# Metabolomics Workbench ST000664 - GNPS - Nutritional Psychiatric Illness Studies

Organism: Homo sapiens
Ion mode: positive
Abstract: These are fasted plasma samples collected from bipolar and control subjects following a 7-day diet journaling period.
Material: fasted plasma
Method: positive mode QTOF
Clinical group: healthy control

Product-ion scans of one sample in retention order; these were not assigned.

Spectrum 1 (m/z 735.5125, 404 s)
ion at 86.0970, 19
ion at 124.9993, 42
ion at 184.0723, 999
ion at 185.0756, 327
ion at 496.3373, 13
ion at 497.3416, 16
ion at 733.2098, 60

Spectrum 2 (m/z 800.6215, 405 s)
ion at 184.0724, 527
ion at 185.0758, 86
ion at 186.0765, 35
ion at 742.5721, 999
ion at 761.5814, 19
ion at 768.5842, 29
ion at 772.5872, 59
ion at 773.5833, 59
ion at 784.5900, 26
ion at 798.5967, 19

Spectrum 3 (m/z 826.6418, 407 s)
ion at 184.0734, 148
ion at 768.5897, 999
ion at 826.6458, 165

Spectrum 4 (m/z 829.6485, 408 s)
ion at 184.0732, 876
ion at 185.0770, 49
ion at 186.0751, 21
ion at 465.3543, 74
ion at 646.5572, 25
ion at 770.5892, 195
ion at 771.6021, 999
ion at 807.5977, 21
ion at 811.6385, 34
ion at 827.0282, 42

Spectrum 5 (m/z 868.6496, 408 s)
ion at 184.0732, 110
ion at 810.5986, 999
ion at 868.6497, 142

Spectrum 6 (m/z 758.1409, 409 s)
ion at 86.0971, 11
ion at 124.9994, 23
ion at 184.0733, 999
ion at 185.0753, 42
ion at 756.1378, 23

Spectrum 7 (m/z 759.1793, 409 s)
ion at 86.0969, 14
ion at 124.9997, 29
ion at 184.0733, 999
ion at 185.0757, 134
ion at 186.0769, 16

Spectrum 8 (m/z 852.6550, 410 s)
ion at 184.0729, 132
ion at 794.6039, 999
ion at 852.6582, 123

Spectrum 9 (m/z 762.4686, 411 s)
ion at 86.0988, 22
ion at 125.0012, 49
ion at 184.0743, 999
ion at 185.0775, 504
ion at 186.0789, 237
ion at 385.2747, 19
ion at 497.3445, 15
ion at 760.1418, 86

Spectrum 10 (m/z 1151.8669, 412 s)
ion at 184.0746, 140
ion at 723.4799, 52
ion at 724.4952, 48
ion at 760.5832, 999
ion at 761.5859, 481
ion at 762.5995, 42
ion at 782.5628, 976
ion at 783.5643, 505
ion at 784.5695, 48
ion at 1151.8616, 583

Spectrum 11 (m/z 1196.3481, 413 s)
ion at 184.0740, 266
ion at 760.5833, 999
ion at 761.5825, 951
ion at 762.5891, 371
ion at 786.5969, 645
ion at 787.6006, 514
ion at 810.5965, 659
ion at 811.6036, 598
ion at 834.5966, 258
ion at 1196.3558, 996

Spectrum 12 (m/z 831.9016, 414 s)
ion at 184.0729, 477
ion at 185.0760, 43
ion at 648.5637, 15
ion at 649.5138, 78
ion at 772.5558, 25
ion at 773.5057, 73
ion at 773.5884, 50
ion at 810.5984, 946
ion at 811.6007, 999
ion at 812.6035, 125

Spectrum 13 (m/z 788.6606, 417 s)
ion at 86.0977, 27
ion at 124.9999, 60
ion at 184.0730, 999
ion at 185.0761, 548
ion at 186.0778, 264
ion at 525.3764, 17
ion at 526.3802, 18
ion at 786.0703, 137
ion at 786.5984, 24

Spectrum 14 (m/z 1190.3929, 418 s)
ion at 184.0715, 113
ion at 749.5035, 79
ion at 760.5792, 163
ion at 786.5980, 921
ion at 787.5981, 188
ion at 808.5800, 999
ion at 809.5836, 116
ion at 810.5957, 394
ion at 811.6091, 84
ion at 1190.3823, 299

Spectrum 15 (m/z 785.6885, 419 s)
ion at 124.9997, 22
ion at 184.0731, 999
ion at 185.0760, 113
ion at 760.5786, 15
ion at 761.5894, 15

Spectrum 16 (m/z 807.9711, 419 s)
ion at 184.0736, 529
ion at 185.0762, 56
ion at 625.5179, 38
ion at 749.5092, 44
ion at 786.6017, 856
ion at 787.6033, 999
ion at 788.6019, 252

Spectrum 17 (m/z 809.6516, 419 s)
ion at 184.0737, 364
ion at 604.5352, 12
ion at 625.5164, 11
ion at 626.5181, 48
ion at 750.5111, 71
ion at 786.6013, 43
ion at 787.6052, 10
ion at 791.6449, 16
ion at 807.0450, 9
ion at 809.6429, 999

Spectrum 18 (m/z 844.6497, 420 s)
ion at 184.0732, 119
ion at 786.5981, 999
ion at 844.6521, 143

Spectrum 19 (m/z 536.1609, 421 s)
ion at 147.0654, 130
ion at 221.0852, 71
ion at 281.0500, 999
ion at 299.0628, 147
ion at 326.9622, 182
ion at 341.0175, 195
ion at 415.0330, 380
ion at 503.1091, 377
ion at 519.1440, 292
ion at 536.1630, 938

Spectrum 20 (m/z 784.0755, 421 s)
ion at 86.0964, 15
ion at 125.0005, 17
ion at 184.0728, 999
ion at 185.0748, 52
ion at 603.5410, 24
ion at 761.5975, 19
ion at 762.5950, 25
ion at 763.5995, 14
ion at 781.5576, 22
ion at 782.5568, 23

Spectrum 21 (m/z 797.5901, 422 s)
ion at 184.0731, 858
ion at 185.0758, 111
ion at 625.5176, 102
ion at 628.5338, 22
ion at 749.5099, 148
ion at 786.5984, 999
ion at 787.5972, 129
ion at 788.6092, 82
ion at 789.6063, 86
ion at 790.6129, 33

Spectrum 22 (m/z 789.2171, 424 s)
ion at 86.0973, 17
ion at 124.9998, 35
ion at 184.0733, 999
ion at 185.0762, 310
ion at 186.0776, 169
ion at 774.5978, 81
ion at 786.0734, 16
ion at 786.5965, 87
ion at 787.0807, 16
ion at 787.6043, 21

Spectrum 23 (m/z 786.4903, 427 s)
ion at 86.0977, 43
ion at 125.0001, 90
ion at 184.0730, 999
ion at 184.8498, 27
ion at 184.9628, 64
ion at 185.0693, 26
ion at 502.3268, 34
ion at 524.3701, 80
ion at 603.5328, 31
ion at 784.0752, 228

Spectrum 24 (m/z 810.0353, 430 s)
ion at 124.9995, 20
ion at 184.0733, 999
ion at 185.0767, 16
ion at 626.5212, 30
ion at 750.5091, 38
ion at 786.5978, 44
ion at 787.6036, 46
ion at 788.6059, 44
ion at 789.6099, 29
ion at 808.0003, 24

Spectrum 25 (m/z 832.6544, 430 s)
ion at 184.0731, 163
ion at 506.3539, 12
ion at 627.5287, 10
ion at 649.5145, 131
ion at 773.5056, 118
ion at 774.5974, 999
ion at 810.5981, 19
ion at 811.6030, 19
ion at 812.6066, 65
ion at 813.6170, 25

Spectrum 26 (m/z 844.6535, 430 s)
ion at 184.0735, 117
ion at 786.5984, 999
ion at 844.6489, 171

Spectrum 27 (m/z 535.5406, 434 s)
ion at 252.2669, 96
ion at 253.2715, 89
ion at 264.2682, 883
ion at 265.2717, 999
ion at 271.2826, 18
ion at 282.2787, 126
ion at 283.2813, 125
ion at 505.5152, 59
ion at 517.5156, 203
ion at 533.8093, 27

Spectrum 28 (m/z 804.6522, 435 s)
ion at 184.0730, 144
ion at 253.0889, 39
ion at 746.6031, 999
ion at 804.6555, 158

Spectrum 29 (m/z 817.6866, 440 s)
ion at 184.0734, 257
ion at 758.5336, 47
ion at 759.5587, 93
ion at 759.6340, 999
ion at 817.6761, 290

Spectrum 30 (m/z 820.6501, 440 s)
ion at 184.0736, 164
ion at 762.5988, 999

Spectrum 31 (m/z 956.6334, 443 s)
ion at 184.0726, 101
ion at 762.5976, 999
ion at 956.6239, 243

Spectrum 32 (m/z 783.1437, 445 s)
ion at 184.0729, 999
ion at 185.0833, 70
ion at 642.5684, 82
ion at 723.5519, 45
ion at 724.5198, 52
ion at 724.5787, 58
ion at 760.5762, 89
ion at 762.5912, 118
ion at 772.6254, 50
ion at 780.5565, 40

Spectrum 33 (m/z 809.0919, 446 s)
ion at 184.0728, 866
ion at 625.5724, 241
ion at 749.5606, 251
ion at 750.5195, 126
ion at 762.5965, 118
ion at 788.6147, 999
ion at 789.6049, 136
ion at 789.6344, 96
ion at 790.6144, 120
ion at 809.0934, 204

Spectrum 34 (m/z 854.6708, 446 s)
ion at 184.0728, 116
ion at 796.6180, 999
ion at 854.6683, 130

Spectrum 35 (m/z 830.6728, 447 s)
ion at 184.0725, 120
ion at 772.6183, 999
ion at 830.6620, 240

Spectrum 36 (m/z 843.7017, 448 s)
ion at 184.0731, 180
ion at 785.5785, 45
ion at 785.6509, 999
ion at 843.7019, 129

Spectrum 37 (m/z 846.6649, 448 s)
ion at 184.0736, 117
ion at 786.0839, 10
ion at 788.6145, 999
ion at 846.6647, 156

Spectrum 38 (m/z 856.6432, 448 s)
ion at 184.0729, 176
ion at 185.0785, 11
ion at 788.6218, 53
ion at 797.6244, 73
ion at 798.6271, 831
ion at 856.6427, 999

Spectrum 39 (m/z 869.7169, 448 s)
ion at 184.0730, 161
ion at 811.5732, 19
ion at 811.6640, 999
ion at 869.7201, 115

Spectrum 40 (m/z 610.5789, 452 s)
ion at 59.0627, 175
ion at 264.2696, 39
ion at 281.0518, 39
ion at 311.2565, 76
ion at 339.3003, 40
ion at 355.0674, 41
ion at 400.9861, 56
ion at 575.5015, 113
ion at 592.5547, 39
ion at 610.5791, 999

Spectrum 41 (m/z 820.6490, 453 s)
ion at 184.0731, 190
ion at 761.5446, 26
ion at 762.5980, 999

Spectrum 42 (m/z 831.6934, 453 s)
ion at 184.0733, 331
ion at 772.6290, 10
ion at 773.6467, 701
ion at 829.0052, 7
ion at 831.6928, 999

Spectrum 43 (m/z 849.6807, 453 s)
ion at 184.0729, 528
ion at 185.0753, 72
ion at 186.0773, 22
ion at 789.6231, 23
ion at 790.5632, 25
ion at 790.6234, 143
ion at 791.6202, 999
ion at 846.9118, 27

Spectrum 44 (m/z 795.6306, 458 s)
ion at 184.0725, 25
ion at 590.5846, 5
ion at 612.5663, 130
ion at 736.5557, 223
ion at 795.6262, 999

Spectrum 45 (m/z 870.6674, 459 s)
ion at 184.0731, 115
ion at 811.5676, 21
ion at 811.6075, 11
ion at 812.6124, 999

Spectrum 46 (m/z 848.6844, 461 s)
ion at 184.0733, 548
ion at 185.0769, 19
ion at 665.6006, 41
ion at 789.6064, 187
ion at 790.6202, 999

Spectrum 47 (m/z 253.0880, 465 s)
ion at 59.0635, 440
ion at 88.9383, 31
ion at 114.9532, 26
ion at 116.9684, 687
ion at 134.9787, 62
ion at 152.9892, 24
ion at 195.0369, 999

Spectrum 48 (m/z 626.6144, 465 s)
ion at 59.0626, 200
ion at 262.2509, 72
ion at 369.3481, 111
ion at 626.6149, 999

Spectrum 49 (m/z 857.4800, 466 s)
ion at 184.0730, 194
ion at 195.0376, 42
ion at 798.6379, 28
ion at 799.6635, 999
ion at 857.4709, 80

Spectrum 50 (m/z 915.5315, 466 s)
ion at 59.0617, 26
ion at 184.0744, 13
ion at 195.0374, 90
ion at 253.0889, 272
ion at 721.5021, 999
ion at 721.5888, 33
ion at 787.6669, 13
ion at 857.4708, 71
ion at 857.6526, 62
ion at 915.5196, 33

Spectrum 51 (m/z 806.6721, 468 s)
ion at 184.0727, 188
ion at 389.3011, 13
ion at 586.5942, 14
ion at 665.5850, 16
ion at 747.4930, 11
ion at 748.6181, 999
ion at 777.1034, 17

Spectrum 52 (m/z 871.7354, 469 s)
ion at 184.0737, 174
ion at 795.6732, 15
ion at 813.6807, 999
ion at 871.7353, 131

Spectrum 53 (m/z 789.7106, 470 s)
ion at 125.0002, 23
ion at 184.0739, 999
ion at 185.0769, 306
ion at 186.0780, 111
ion at 771.6609, 63
ion at 787.1360, 31

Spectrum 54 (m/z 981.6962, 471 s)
ion at 184.0732, 141
ion at 787.6649, 999
ion at 981.6910, 215

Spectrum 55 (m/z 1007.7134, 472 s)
ion at 184.0732, 131
ion at 813.6805, 999
ion at 1007.7065, 210

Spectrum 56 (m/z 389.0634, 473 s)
ion at 116.9685, 283
ion at 134.9794, 34
ion at 152.9922, 16
ion at 195.0365, 999
ion at 371.0554, 190
ion at 389.0658, 57

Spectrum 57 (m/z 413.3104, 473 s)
ion at 162.9440, 119
ion at 232.9832, 299
ion at 236.2386, 51
ion at 250.9936, 119
ion at 264.2675, 100
ion at 293.0034, 380
ion at 353.0292, 53
ion at 378.3041, 58
ion at 404.3067, 204
ion at 413.3113, 999

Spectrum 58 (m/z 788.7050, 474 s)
ion at 86.0981, 18
ion at 125.0002, 40
ion at 184.0735, 999
ion at 185.0767, 281
ion at 770.6616, 99
ion at 786.1273, 60

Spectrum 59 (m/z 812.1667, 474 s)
ion at 184.0733, 999
ion at 750.5787, 183
ion at 751.5786, 169
ion at 776.5948, 168
ion at 787.6674, 590
ion at 788.6700, 502
ion at 793.6713, 160
ion at 809.6514, 837
ion at 810.6522, 828
ion at 812.1633, 283

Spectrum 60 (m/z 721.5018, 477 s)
ion at 59.0628, 46
ion at 184.0726, 25
ion at 579.5297, 11
ion at 580.5347, 122
ion at 719.1954, 16
ion at 721.5012, 999

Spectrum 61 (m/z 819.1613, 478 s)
ion at 184.0728, 731
ion at 185.0754, 162
ion at 760.5784, 999
ion at 761.5850, 871
ion at 787.6626, 128
ion at 801.6774, 107
ion at 802.6878, 148
ion at 809.6449, 131
ion at 810.6392, 128
ion at 814.6887, 184

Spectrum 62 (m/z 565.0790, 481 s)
ion at 116.9705, 30
ion at 195.0373, 250
ion at 310.9934, 36
ion at 329.0065, 197
ion at 371.0563, 999
ion at 565.0853, 113

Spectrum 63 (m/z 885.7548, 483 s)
ion at 184.0736, 134
ion at 825.6458, 15
ion at 825.6953, 11
ion at 826.6440, 10
ion at 827.6907, 999
ion at 885.7424, 105

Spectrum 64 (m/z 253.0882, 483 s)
ion at 59.0635, 410
ion at 88.9375, 21
ion at 114.9531, 26
ion at 116.9686, 657
ion at 134.9778, 54
ion at 152.9904, 19
ion at 195.0372, 999
ion at 253.0915, 89

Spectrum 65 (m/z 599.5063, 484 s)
ion at 59.0627, 291
ion at 313.2656, 14
ion at 314.2856, 14
ion at 326.2802, 36
ion at 340.2986, 30
ion at 341.2939, 15
ion at 564.4889, 29
ion at 564.5174, 89
ion at 564.5459, 29
ion at 599.5117, 999

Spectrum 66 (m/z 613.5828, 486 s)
ion at 313.2750, 254
ion at 314.2788, 266
ion at 339.2908, 238
ion at 340.2945, 302
ion at 577.5185, 19
ion at 578.5229, 999
ion at 596.5345, 69

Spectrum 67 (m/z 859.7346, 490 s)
ion at 184.0733, 173
ion at 801.6818, 999
ion at 859.7305, 179

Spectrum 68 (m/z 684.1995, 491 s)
ion at 207.0325, 23
ion at 221.0837, 54
ion at 266.9987, 21
ion at 281.0527, 33
ion at 341.0191, 197
ion at 355.0707, 116
ion at 359.0266, 16
ion at 400.9864, 17
ion at 429.0884, 270
ion at 684.2026, 999

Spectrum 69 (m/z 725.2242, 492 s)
ion at 59.0633, 147
ion at 324.9088, 25
ion at 427.0188, 229
ion at 445.0165, 57
ion at 603.0062, 34
ion at 603.0440, 154
ion at 621.0428, 379
ion at 643.5277, 179
ion at 665.0054, 36
ion at 725.2297, 999

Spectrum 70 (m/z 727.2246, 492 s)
ion at 59.0623, 130
ion at 195.0282, 18
ion at 324.9068, 15
ion at 440.9754, 27
ion at 441.9925, 27
ion at 623.0378, 64
ion at 636.0084, 11
ion at 669.0039, 33
ion at 669.4976, 400
ion at 727.2255, 999

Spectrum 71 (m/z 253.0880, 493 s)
ion at 59.0632, 441
ion at 88.9375, 27
ion at 114.9522, 29
ion at 116.9682, 711
ion at 134.9785, 69
ion at 152.9896, 24
ion at 195.0370, 999
ion at 253.0918, 100

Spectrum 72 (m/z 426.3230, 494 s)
ion at 136.9320, 28
ion at 162.9424, 51
ion at 162.9545, 92
ion at 195.0371, 22
ion at 238.9989, 37
ion at 262.2451, 39
ion at 264.2708, 141
ion at 354.8651, 45
ion at 417.3146, 384
ion at 426.3184, 999

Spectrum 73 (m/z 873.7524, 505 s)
ion at 184.0731, 168
ion at 797.6853, 10
ion at 815.6971, 999
ion at 873.7492, 153

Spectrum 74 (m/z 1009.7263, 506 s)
ion at 184.0733, 123
ion at 815.6970, 999
ion at 1009.7277, 239

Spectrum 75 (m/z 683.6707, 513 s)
ion at 59.0623, 176
ion at 60.0644, 42
ion at 264.2663, 41
ion at 341.0133, 19
ion at 355.0765, 12
ion at 604.6025, 111
ion at 622.5823, 19
ion at 622.6172, 36
ion at 666.4460, 67
ion at 683.6711, 999

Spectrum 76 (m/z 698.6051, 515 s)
ion at 135.1167, 21
ion at 147.1168, 26
ion at 161.1313, 27
ion at 243.2097, 25
ion at 277.2162, 27
ion at 295.2266, 76
ion at 369.3504, 999
ion at 580.5112, 20
ion at 663.5703, 111
ion at 698.6019, 522

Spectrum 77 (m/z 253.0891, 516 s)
ion at 59.0629, 450
ion at 88.9375, 24
ion at 114.9533, 25
ion at 116.9685, 710
ion at 134.9780, 63
ion at 152.9883, 31
ion at 195.0361, 999
ion at 253.0892, 134

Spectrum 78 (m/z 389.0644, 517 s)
ion at 116.9678, 248
ion at 134.9790, 39
ion at 152.9880, 20
ion at 195.0354, 999
ion at 329.0074, 18
ion at 371.0533, 220
ion at 389.0622, 67

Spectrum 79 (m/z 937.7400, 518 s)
ion at 59.0633, 51
ion at 184.0737, 24
ion at 669.6389, 20
ion at 793.6035, 22
ion at 839.6870, 26
ion at 852.6805, 63
ion at 852.7090, 61
ion at 879.7042, 437
ion at 879.7589, 33
ion at 937.7363, 999

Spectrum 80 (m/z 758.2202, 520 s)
ion at 147.0658, 18
ion at 184.0735, 95
ion at 221.0854, 33
ion at 281.0516, 144
ion at 341.0175, 73
ion at 355.0683, 54
ion at 415.0369, 65
ion at 429.0891, 88
ion at 503.1060, 123
ion at 758.2195, 999

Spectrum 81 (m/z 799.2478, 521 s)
ion at 59.0625, 99
ion at 184.0744, 32
ion at 217.0169, 320
ion at 393.0383, 12
ion at 411.0442, 634
ion at 587.0474, 79
ion at 605.0737, 229
ion at 760.5698, 8
ion at 781.0826, 30
ion at 799.2452, 999

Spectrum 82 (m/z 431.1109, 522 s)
ion at 116.9684, 145
ion at 134.9798, 33
ion at 152.9888, 14
ion at 195.0356, 636
ion at 237.0829, 999
ion at 371.0525, 20
ion at 413.0955, 25
ion at 431.1124, 89

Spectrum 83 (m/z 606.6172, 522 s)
ion at 266.2841, 166
ion at 284.2930, 35
ion at 340.3548, 79
ion at 412.0349, 6
ion at 588.6089, 219
ion at 604.6849, 22
ion at 606.6130, 999

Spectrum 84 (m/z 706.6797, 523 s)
ion at 59.0631, 105
ion at 333.2732, 18
ion at 385.3465, 109
ion at 409.3282, 22
ion at 630.6194, 50
ion at 647.5405, 23
ion at 671.5527, 16
ion at 671.5798, 21
ion at 689.5835, 21
ion at 706.6772, 999

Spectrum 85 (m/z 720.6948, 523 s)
ion at 59.0627, 99
ion at 184.0776, 31
ion at 369.3533, 43
ion at 579.5323, 135
ion at 626.6031, 9
ion at 644.6271, 12
ion at 644.6487, 12
ion at 662.6324, 9
ion at 703.6046, 14
ion at 720.6954, 999

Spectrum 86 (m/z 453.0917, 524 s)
ion at 217.0184, 449
ion at 259.0634, 999
ion at 374.8843, 29
ion at 436.3492, 47
ion at 453.0912, 278

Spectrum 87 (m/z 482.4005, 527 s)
ion at 89.0623, 50
ion at 133.0875, 79
ion at 177.1096, 80
ion at 195.0353, 31
ion at 283.1726, 690
ion at 447.2383, 54
ion at 465.1126, 33
ion at 465.3763, 273
ion at 465.4688, 67
ion at 482.4037, 999

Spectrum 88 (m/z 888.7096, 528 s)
ion at 59.0634, 74
ion at 195.0348, 242
ion at 253.0886, 999
ion at 658.6178, 22
ion at 694.6829, 132
ion at 806.5563, 20
ion at 830.7020, 150
ion at 853.7111, 99
ion at 853.7316, 79
ion at 888.7197, 245

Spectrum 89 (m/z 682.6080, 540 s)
ion at 283.2422, 81
ion at 367.3350, 432
ion at 383.3157, 224
ion at 385.3457, 992
ion at 409.3309, 241
ion at 523.4725, 87
ion at 577.5178, 142
ion at 664.6581, 128
ion at 665.4568, 83
ion at 682.6010, 999

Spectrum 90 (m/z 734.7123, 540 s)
ion at 59.0624, 126
ion at 184.0712, 368
ion at 437.3611, 161
ion at 463.3676, 100
ion at 573.4854, 96
ion at 609.2499, 71
ion at 635.6495, 237
ion at 674.6169, 78
ion at 699.6063, 76
ion at 734.7044, 999

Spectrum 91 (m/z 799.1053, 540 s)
ion at 184.0714, 19
ion at 217.0178, 561
ion at 393.0375, 32
ion at 411.0463, 999
ion at 587.0511, 73
ion at 605.0734, 309
ion at 694.6005, 11
ion at 781.0916, 35
ion at 799.0994, 170

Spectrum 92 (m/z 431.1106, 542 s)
ion at 116.9683, 188
ion at 134.9802, 33
ion at 152.9851, 15
ion at 195.0359, 727
ion at 237.0832, 999
ion at 431.1115, 89

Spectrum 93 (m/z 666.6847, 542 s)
ion at 59.0626, 124
ion at 265.2684, 18
ion at 278.2884, 35
ion at 279.2859, 46
ion at 280.2896, 17
ion at 369.3510, 79
ion at 630.6436, 47
ion at 648.6548, 260
ion at 649.5718, 20
ion at 666.6838, 999

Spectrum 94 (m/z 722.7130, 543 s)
ion at 59.0625, 111
ion at 278.2840, 15
ion at 369.3505, 76
ion at 370.3550, 7
ion at 607.5673, 17
ion at 646.6539, 33
ion at 687.5838, 10
ion at 705.4984, 38
ion at 705.5729, 12
ion at 722.7084, 999

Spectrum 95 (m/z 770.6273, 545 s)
ion at 161.1356, 27
ion at 184.0726, 40
ion at 473.3622, 45
ion at 497.3661, 15
ion at 499.3762, 84
ion at 525.3959, 88
ion at 527.4109, 20
ion at 547.4717, 410
ion at 712.3843, 46
ion at 770.6180, 999

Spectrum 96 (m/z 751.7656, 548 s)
ion at 433.3536, 37
ion at 616.6449, 38
ion at 634.6464, 591
ion at 646.6479, 237
ion at 652.6531, 999
ion at 666.5793, 30
ion at 666.6167, 61
ion at 709.3931, 50
ion at 710.3801, 368
ion at 751.7570, 272

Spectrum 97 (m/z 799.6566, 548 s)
ion at 59.0627, 33
ion at 184.0744, 113
ion at 217.0176, 102
ion at 393.0382, 19
ion at 411.0463, 110
ion at 412.0515, 52
ion at 526.4088, 23
ion at 575.4968, 30
ion at 587.0663, 21
ion at 799.6599, 999

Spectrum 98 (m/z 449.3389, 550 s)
ion at 59.0624, 999
ion at 195.0336, 241
ion at 196.0402, 101
ion at 255.0910, 96
ion at 346.9304, 22
ion at 373.0549, 93
ion at 449.3447, 482

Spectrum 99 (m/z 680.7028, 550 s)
ion at 59.0627, 148
ion at 367.3351, 33
ion at 369.3514, 299
ion at 495.2640, 64
ion at 551.3294, 86
ion at 607.3888, 137
ion at 645.5671, 83
ion at 662.6750, 49
ion at 663.4534, 372
ion at 680.6974, 999

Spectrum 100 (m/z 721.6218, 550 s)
ion at 59.0628, 143
ion at 365.3187, 73
ion at 370.3579, 42
ion at 397.2779, 41
ion at 580.5507, 100
ion at 622.6375, 164
ion at 634.6607, 27
ion at 661.5638, 35
ion at 686.6028, 43
ion at 721.6142, 999
